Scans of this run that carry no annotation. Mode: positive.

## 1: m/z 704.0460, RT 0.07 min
644.016 999
645.013 139
646.006 73
643.868 51
643.925 48
84.081 45
416.906 41
496.827 40
80.948 37
614.556 36
476.905 33
510.848 33
556.953 30
509.815 28

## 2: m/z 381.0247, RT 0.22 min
381.025 999
203.052 361
196.861 220
207.014 173
199.991 152
80.948 98
323.022 94
208.895 87
138.908 80
198.870 79
306.966 79
243.067 70
353.014 68
272.906 61

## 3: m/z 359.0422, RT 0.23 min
359.043 999
269.047 153
301.038 66
204.023 52
199.989 49
315.051 34
255.029 34
287.057 30
270.045 23
226.007 20
242.058 13
302.039 12
132.003 12
323.027 12

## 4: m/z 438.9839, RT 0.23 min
403.007 999
381.014 211
404.011 118
382.029 105
80.947 82
140.906 57
206.891 51
254.825 50
261.014 49
396.995 48
200.855 44
390.972 44
394.997 44
164.927 38

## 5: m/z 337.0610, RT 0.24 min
337.061 999
204.023 102
279.057 58
203.076 42
233.051 35
132.004 25
247.064 24
146.017 21
162.050 15
221.088 14
138.054 14
178.008 13
217.054 12
291.057 10

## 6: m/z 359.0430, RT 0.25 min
359.044 999
269.048 278
199.990 86
204.022 81
301.040 72
255.033 39
315.049 31
187.047 25
257.048 24
287.059 24
191.042 24
189.061 22
134.018 19
270.047 19

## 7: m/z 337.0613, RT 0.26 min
337.062 999
204.025 122
203.077 69
279.056 63
233.054 38
175.044 24
146.019 24
205.028 23
217.055 21
247.066 20
132.005 20
221.049 16
221.089 14
138.055 13

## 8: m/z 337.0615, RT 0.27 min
337.062 999
204.024 113
279.056 90
203.076 53
132.003 34
175.044 34
247.065 32
178.007 28
233.048 28
293.068 19
138.053 17
221.086 16
146.019 14
235.063 14

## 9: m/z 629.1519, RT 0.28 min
337.062 999
315.079 111
338.064 106
629.155 82
339.066 29
316.080 16
204.023 14
279.057 14
247.066 10

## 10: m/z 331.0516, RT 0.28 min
331.052 999
243.065 177
287.054 124
269.045 86
305.069 85
225.052 74
203.048 58
181.063 43
207.043 34
96.922 30
306.069 29
182.003 27
188.046 26
191.055 25

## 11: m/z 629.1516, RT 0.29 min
337.061 999
338.066 146
315.079 139
629.154 77
204.024 28
279.056 23
339.073 17
403.009 13
478.933 13
316.083 12
359.048 12
203.078 10

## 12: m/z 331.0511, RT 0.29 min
331.050 999
287.054 201
269.044 149
243.062 141
225.060 73
287.119 69
211.073 61
135.003 57
80.950 56
305.062 52
199.074 38
213.058 36
150.058 34
288.153 34

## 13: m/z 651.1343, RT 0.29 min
315.080 999
359.043 655
651.134 236
316.084 101
360.050 93
403.015 37
337.059 32
269.046 26
317.083 20
381.013 20
255.032 20
301.038 19
182.042 16
279.055 15

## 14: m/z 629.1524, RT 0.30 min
337.061 999
315.079 137
338.064 134
629.151 85
204.023 24
339.068 17
316.082 16
279.050 10

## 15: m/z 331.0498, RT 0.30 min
331.050 999
243.064 202
305.064 145
287.053 136
269.044 89
167.023 70
225.056 69
245.046 54
194.014 47
328.908 47
116.003 41
244.998 41
307.076 41
211.102 40

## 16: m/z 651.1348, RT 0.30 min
315.080 999
359.043 681
651.137 247
316.087 141
360.046 112
337.067 79
269.047 40
301.031 28
403.003 28
361.039 24
457.014 22
317.088 20
472.975 20
438.993 19

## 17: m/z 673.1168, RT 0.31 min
673.114 999
315.078 761
381.018 447
337.064 426
316.086 140
353.032 106
382.023 99
279.052 71
255.032 65
375.014 46
204.023 41
333.067 41
338.066 41
409.134 40

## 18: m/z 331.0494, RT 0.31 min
331.051 999
287.055 223
305.063 149
243.063 100
225.055 52
306.083 49
146.016 45
288.057 44
199.073 42
269.048 39
289.035 39
219.067 35
164.924 33
180.061 33

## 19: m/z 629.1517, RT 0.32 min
337.061 999
338.066 143
315.079 137
629.152 74
316.081 62
339.063 29
279.058 26
247.068 17
335.039 15
403.013 13
293.097 12
233.043 11
319.047 11

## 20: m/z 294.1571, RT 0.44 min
160.061 999
132.066 230
276.143 53
161.061 47
133.069 35
247.090 23
114.055 17

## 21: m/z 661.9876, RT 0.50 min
659.986 999
622.025 135
661.990 121
315.079 52
203.051 37
409.052 24
621.934 23
658.859 22
482.834 20
334.895 19
176.066 18
585.800 17
80.949 17
308.128 16

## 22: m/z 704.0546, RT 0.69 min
644.014 999
686.500 118
645.015 109
643.938 107
646.001 85
226.940 81
409.939 68
308.145 64
546.909 64
375.028 58
632.098 58
210.048 54
539.851 54
543.415 54

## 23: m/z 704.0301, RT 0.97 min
644.010 999
645.009 156
643.932 85
596.742 54
481.047 52
678.857 49
84.910 46
432.820 46
481.125 46
524.016 46
578.978 44
602.012 44
608.245 37
645.966 36

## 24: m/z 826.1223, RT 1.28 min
622.028 999
205.094 238
249.066 198
203.048 143
307.935 143
644.029 143
206.104 140
746.415 137
623.025 116
690.838 116
621.965 110
743.955 110
795.976 110
643.983 97

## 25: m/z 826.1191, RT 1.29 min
622.028 999
205.096 211
188.071 197
725.361 87
623.022 71
427.037 65
80.949 60
227.074 59
147.065 57
401.079 54
622.096 54
630.894 54
211.127 51
615.826 49

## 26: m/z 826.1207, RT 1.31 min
622.032 999
623.037 184
205.098 155
188.070 138
644.010 81
733.849 57
621.878 48
203.045 44
477.995 39
206.110 37
289.945 37
248.976 36
344.905 35
189.071 34

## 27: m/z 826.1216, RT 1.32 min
622.030 999
188.069 199
205.097 195
623.034 128
644.002 68
624.055 55
83.025 42
205.060 37
750.026 37
189.075 35
760.728 34
621.836 31
393.976 30
502.808 30

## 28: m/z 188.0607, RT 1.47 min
146.060 999
144.080 365
118.064 116
142.067 71
170.060 40
155.063 27
105.932 26
171.062 25
143.072 24
163.939 22
117.059 18
144.043 17

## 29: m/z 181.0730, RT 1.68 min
181.070 999
124.049 168
139.962 116
142.059 100
159.967 91
115.979 77
125.056 67
112.954 62
124.029 58
135.050 46

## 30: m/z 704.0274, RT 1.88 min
644.012 999
645.004 195
697.086 55
643.943 54
594.753 46
610.674 41
321.071 35
400.908 35
644.176 30
397.883 29
542.692 27
360.979 26
624.000 24
467.496 23

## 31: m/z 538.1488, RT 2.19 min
198.060 999
195.021 288
341.106 253
151.106 187
165.066 187
181.055 161
86.101 147
538.147 132
413.292 115
372.975 92
427.208 89
199.056 86
395.049 86
150.095 83

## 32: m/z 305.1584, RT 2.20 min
305.160 999
208.973 100

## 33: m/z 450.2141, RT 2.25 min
450.210 999
274.179 229
276.939 130
271.048 117
215.055 107
276.159 97
297.041 86
323.127 86
220.988 79
136.052 71
202.135 64
262.925 56
155.079 53
269.931 48

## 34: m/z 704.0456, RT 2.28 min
644.010 999
645.017 341
643.846 145
642.626 98
651.021 98
555.857 86
614.382 86
502.946 77
554.895 77
641.090 75
645.135 68
233.974 65
643.943 65
132.958 61

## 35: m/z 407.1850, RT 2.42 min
407.188 999
110.071 137
341.086 134
173.122 131
305.175 125
337.101 112
360.987 109
350.191 97
338.129 91
366.252 91
175.121 88
391.208 88
155.110 85
232.978 85

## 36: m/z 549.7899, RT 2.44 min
549.791 999
199.069 113
110.070 94
296.145 90
165.077 76
131.086 69
436.196 67
138.064 65
175.119 63
432.474 60
170.056 53
194.099 52
288.107 50
380.918 48

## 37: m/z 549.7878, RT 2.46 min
549.784 999
324.142 133
296.153 95
110.071 93
481.259 86
175.118 70
314.992 66
537.804 61
502.872 58
540.772 56
138.072 51
546.704 51
453.222 48
473.745 48

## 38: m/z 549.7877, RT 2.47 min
549.784 999
296.156 134
86.099 104
541.283 104
87.101 101
471.987 99
159.085 93
110.065 90
197.096 88
246.108 88
278.984 88
461.958 88
322.895 82
452.862 77

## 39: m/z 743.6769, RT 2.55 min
743.676 999
680.352 148
737.663 104
680.841 102
681.355 89
737.344 69
337.151 61
738.001 60
497.210 59
652.344 54
268.127 52
461.260 51
738.328 50
382.173 47

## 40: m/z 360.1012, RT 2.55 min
360.098 999
212.036 126
180.012 115
358.088 96
239.016 85
180.062 76
358.119 65
327.127 63
328.129 60
226.949 52
305.112 46

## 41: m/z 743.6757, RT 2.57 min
743.676 999
680.351 136
497.196 110
578.305 93
738.673 87
738.000 74
268.133 69
549.199 69
737.668 69
230.079 66
504.776 65
595.224 62
505.280 56
383.176 54

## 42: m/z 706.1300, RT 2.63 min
644.008 999
703.891 141
455.753 134
594.991 129
645.022 105
704.394 105
519.776 80
607.666 70
608.676 70
627.346 67
255.167 62
496.244 62
456.257 59
483.282 59

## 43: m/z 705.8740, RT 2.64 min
644.010 999
645.000 165
201.119 119
588.966 106
417.217 99
686.376 99
336.198 97
310.678 90
117.097 86
686.146 84
687.299 84
186.077 82
216.923 79
416.864 79

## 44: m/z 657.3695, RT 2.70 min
657.363 999
534.853 100
403.093 86
83.022 79
132.992 67
532.156 67
354.781 65
632.335 65
655.294 63
509.240 57
175.115 55
517.044 55
549.842 53
562.985 53

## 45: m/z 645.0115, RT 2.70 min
645.020 999
253.188 816
295.145 683
343.107 666
466.765 666
643.351 633
413.485 616
501.300 583
480.906 566
194.933 550
521.180 550
464.002 533
524.871 483
326.184 466

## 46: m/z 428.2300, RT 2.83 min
428.228 999
253.140 228
166.089 136
302.970 120
387.015 120
229.115 117
353.993 102
197.035 92
298.933 92
352.815 92
401.281 92
380.175 86
179.120 80
333.057 80

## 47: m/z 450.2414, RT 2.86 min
450.243 999
447.242 125
317.129 105
405.082 105
380.829 96
330.021 94
431.243 92
337.051 85
434.133 85
417.244 83
133.077 81
275.068 81
288.032 81
352.872 81

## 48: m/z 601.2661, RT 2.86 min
601.263 999
301.117 427
285.119 219
136.073 148
438.850 138
502.854 131
303.148 128
316.248 128
395.147 128
460.841 118
346.047 111
394.979 111
568.509 108
302.160 104

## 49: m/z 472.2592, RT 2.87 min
472.264 999
142.941 194
254.115 185
244.128 173
232.118 152
265.978 152
89.059 147
469.736 147
246.108 139
368.254 135
133.076 126
245.939 114
470.097 110
327.018 101

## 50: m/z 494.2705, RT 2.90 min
494.269 999
258.907 100
477.666 93
490.749 88
177.110 86
475.327 86
288.919 83
304.198 76
483.301 74
251.124 72
333.070 72
472.159 72
376.850 67
391.091 67

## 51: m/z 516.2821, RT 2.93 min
343.191 999
516.282 825
177.112 186
344.190 152
321.208 125
239.098 121
188.102 116
181.016 112
199.025 97
276.155 89
102.032 87
203.108 80
146.094 78
133.093 76

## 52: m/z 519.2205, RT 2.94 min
519.219 999
343.187 619
344.190 212
516.283 151
133.086 107
199.023 107
89.061 92
478.765 54
221.147 52
232.135 51
484.208 49
177.114 47
324.852 45
369.016 45

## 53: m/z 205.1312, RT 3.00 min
205.134 999
178.118 147
144.991 121
80.950 58
84.962 47
188.071 45
163.006 42
188.045 36

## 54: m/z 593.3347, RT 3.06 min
593.331 999
343.164 755
591.320 740
344.173 372
265.189 152
418.058 141
225.139 134
465.231 134
469.269 134
175.122 131
159.019 121
350.972 121
376.833 117
368.978 114

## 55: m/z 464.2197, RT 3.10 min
464.218 999
297.122 214
288.160 147
331.171 63
452.665 57
390.984 55
253.135 52
160.076 48
238.111 47
271.112 46
354.020 44
445.161 44
133.084 42
182.913 42

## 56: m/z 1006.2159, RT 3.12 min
644.009 999
532.898 126
645.028 123
244.996 115
495.933 115
172.042 106
540.828 101
903.618 101
941.092 98
419.026 92
791.307 92
971.171 92
645.316 90
977.426 90

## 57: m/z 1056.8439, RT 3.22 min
1053.700 999
129.100 975
1054.137 881
226.152 846
1055.172 834
960.600 822
373.198 811
204.089 775
487.249 775
1033.228 764
1039.251 752
889.788 705
950.469 705
994.359 705

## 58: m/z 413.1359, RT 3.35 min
142.939 999
413.132 167
76.042 66
137.094 62
95.084 57
123.084 57
322.047 57
161.137 53
143.940 52
144.935 52
217.081 52
377.442 52
211.156 50
173.135 47

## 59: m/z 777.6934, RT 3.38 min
731.685 999
777.695 915
350.972 331
760.680 312
636.089 259
120.080 184
604.772 178
732.696 153
757.594 153
756.600 144
269.082 134
605.773 131
734.023 128
284.105 115

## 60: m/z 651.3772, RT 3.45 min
651.372 999
475.335 541
476.342 392
472.294 157
220.877 122
477.347 94
336.007 82
589.935 71
351.113 69
347.123 67
465.037 63
567.084 63
609.205 61
544.161 59

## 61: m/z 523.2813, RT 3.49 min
347.258 999
348.258 262
523.287 245
345.233 242
521.243 124
224.088 106
185.166 103
253.145 103
276.864 101
266.173 88
215.166 83
327.230 78
135.126 68
163.144 68

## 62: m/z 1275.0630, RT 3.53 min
358.164 999
1232.336 841
761.412 710
195.078 552
1275.058 552
219.123 460
1263.579 460
1241.974 447
344.154 434
674.376 427
1259.860 414
204.084 401
462.223 394
1197.091 375

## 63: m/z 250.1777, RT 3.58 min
250.182 999
162.935 128
211.067 69
167.145 62

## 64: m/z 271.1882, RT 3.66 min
271.186 999
251.198 155
232.930 141
147.113 121
242.965 114
248.982 114
253.141 111
201.054 101
250.117 101
256.261 91
163.160 81
113.131 74
154.051 71
212.977 64

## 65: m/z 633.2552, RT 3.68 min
633.257 999
299.135 501
300.142 376
459.339 110
283.105 108
430.163 104
336.126 102
580.223 102
345.159 97
494.186 93
289.118 91
552.225 91
163.093 87
429.149 85

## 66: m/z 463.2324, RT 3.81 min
287.200 999
463.232 521
191.107 510
205.122 497
288.205 331
141.017 313
217.120 145
159.030 127
175.149 126
206.122 125
245.154 116
445.234 106
85.030 97
225.121 80

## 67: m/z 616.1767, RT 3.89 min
616.180 999
413.988 684
539.995 569
558.017 538
352.852 361
379.148 330
284.872 315
369.251 292
135.969 277
415.981 277
333.192 261
258.811 254
529.984 254
399.291 246

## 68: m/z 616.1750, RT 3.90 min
616.177 999
557.167 453
287.944 135
539.999 131
558.033 103
498.144 94
169.058 88
413.977 80
86.097 79
286.122 71
462.200 67
478.009 67
293.919 65
403.002 65

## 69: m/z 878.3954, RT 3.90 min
308.126 999
593.262 223
309.131 140
594.265 103
326.137 94
310.132 43
308.089 26
595.267 23

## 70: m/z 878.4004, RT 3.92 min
308.126 999
309.130 244
593.271 209
326.135 129
594.267 80
327.139 34
310.133 29
814.182 21
773.064 15
607.093 15
751.342 13
561.125 13
637.307 13
171.815 12

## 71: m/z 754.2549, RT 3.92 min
299.138 999
584.263 744
585.261 301
450.121 228
300.146 216
468.120 125
286.131 122
736.249 122
737.251 94
317.099 57
739.244 46
438.118 45
583.137 42
754.251 42

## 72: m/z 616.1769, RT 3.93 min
616.178 999
557.158 166
614.183 134
498.153 93
558.164 39
373.960 37
572.797 35
248.912 32
331.957 32
232.928 29
476.172 21
539.439 21
287.948 21
255.213 20

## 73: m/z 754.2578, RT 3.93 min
584.265 999
299.139 765
585.273 270
450.112 175
300.141 158
286.135 138
584.211 115
736.247 106
451.121 100
271.105 69
78.911 67
468.142 65
369.933 62
317.087 57

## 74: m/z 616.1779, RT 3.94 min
616.175 999
614.183 143
557.167 105
558.163 90
499.150 38
351.955 37
371.975 24
413.968 23
291.941 21
548.407 21
267.929 21
476.841 20
498.152 19
540.009 19

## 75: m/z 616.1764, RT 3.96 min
616.177 999
557.164 146
614.185 97
558.168 63
498.152 56
176.070 25
499.153 25
287.950 24
186.944 23
540.013 23
312.156 22
455.971 20
83.021 20
308.132 20

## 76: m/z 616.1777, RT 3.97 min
616.178 999
557.161 110
558.167 102
614.184 78
498.151 71
499.147 30
288.935 29
373.968 29
332.930 27
547.115 27
540.001 27
84.901 25
456.099 24
530.061 24

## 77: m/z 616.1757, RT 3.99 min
616.178 999
557.160 130
614.185 112
540.003 61
498.139 47
558.169 46
245.938 39
499.156 36
469.100 33
496.212 33
557.066 33
571.951 33
166.089 32
265.956 32

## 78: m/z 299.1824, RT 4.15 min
299.183 999
234.920 103
282.284 93
178.894 75
198.223 67
227.066 67
220.903 65
259.124 63
294.128 55
296.705 55
275.253 49
153.128 47
253.173 47
256.117 44

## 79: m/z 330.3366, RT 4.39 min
330.336 999
95.088 106
268.259 98
190.905 90
78.007 85
109.100 85
289.153 72
161.982 69
293.256 66
326.089 56
313.249 50
272.856 42

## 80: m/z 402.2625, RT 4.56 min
402.258 999
287.184 196
200.998 148
236.130 141
349.319 141
159.103 134
283.270 134
288.203 134
258.851 124
318.045 124
172.114 117
376.918 113
209.089 110
231.070 106

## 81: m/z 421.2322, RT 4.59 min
421.230 999
419.183 185
321.142 172
302.971 86
80.941 78
366.731 72
191.174 68
419.269 68
419.226 66
109.103 62
369.268 57
399.263 57
239.141 55
304.859 55

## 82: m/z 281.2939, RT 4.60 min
281.296 999
237.855 103
203.177 83
182.183 73
239.248 68
199.073 58
243.010 43

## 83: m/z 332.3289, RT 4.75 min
137.001 999
240.273 999
313.272 956
219.868 825
137.130 695
158.101 630
195.079 608
140.008 521
317.256 456
284.894 413
330.711 347

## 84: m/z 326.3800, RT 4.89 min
82.874 999
159.020 978
184.207 680
109.100 659
324.330 489
149.081 468
184.882 468
291.010 468
324.276 425
281.901 383
324.299 361
82.942 340

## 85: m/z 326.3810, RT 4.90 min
326.377 999
186.222 75
295.232 61
317.185 55
194.820 53
284.079 53
305.864 51
165.149 47
265.196 45
299.891 43

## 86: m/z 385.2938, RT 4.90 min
385.290 999
344.112 114
131.068 111
325.802 111
85.064 108
197.155 98
357.233 95
383.320 95
265.218 92
237.159 86
283.263 77
376.109 77
343.210 61
346.802 61

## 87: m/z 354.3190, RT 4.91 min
331.307 999
313.294 363
354.316 324
147.085 291
349.304 147
310.349 138
336.264 129
109.104 120
163.121 120
332.754 120
83.085 108
127.058 108
81.074 105
96.018 105

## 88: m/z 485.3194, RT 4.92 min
291.231 999
465.359 825
482.354 825
262.152 768
333.285 738
261.150 651
203.005 507
200.171 478
254.250 478
467.371 478
423.345 463
312.785 449
340.258 434
350.324 434

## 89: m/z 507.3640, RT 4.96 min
507.362 999
505.344 356
339.249 217
253.060 133
165.919 126
291.126 123
445.366 123
459.358 123
463.372 123
393.319 113
205.192 110
121.099 107
161.132 107
189.043 107

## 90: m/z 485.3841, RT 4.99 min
401.348 999
406.331 910
431.340 803
177.167 767
405.344 767
99.087 714
383.278 714
335.257 660
467.385 660
149.139 642
295.233 642
321.745 642
390.344 642
317.246 607

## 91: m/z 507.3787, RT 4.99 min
507.375 999
505.349 881
491.369 153
471.243 148
505.295 145
504.350 140
135.014 134
317.202 120
87.048 112
339.253 112
185.136 110
445.364 110
97.068 104
319.220 101

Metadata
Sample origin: Homo sapiens
Instrument: maXis
Project: DrugMetabolism
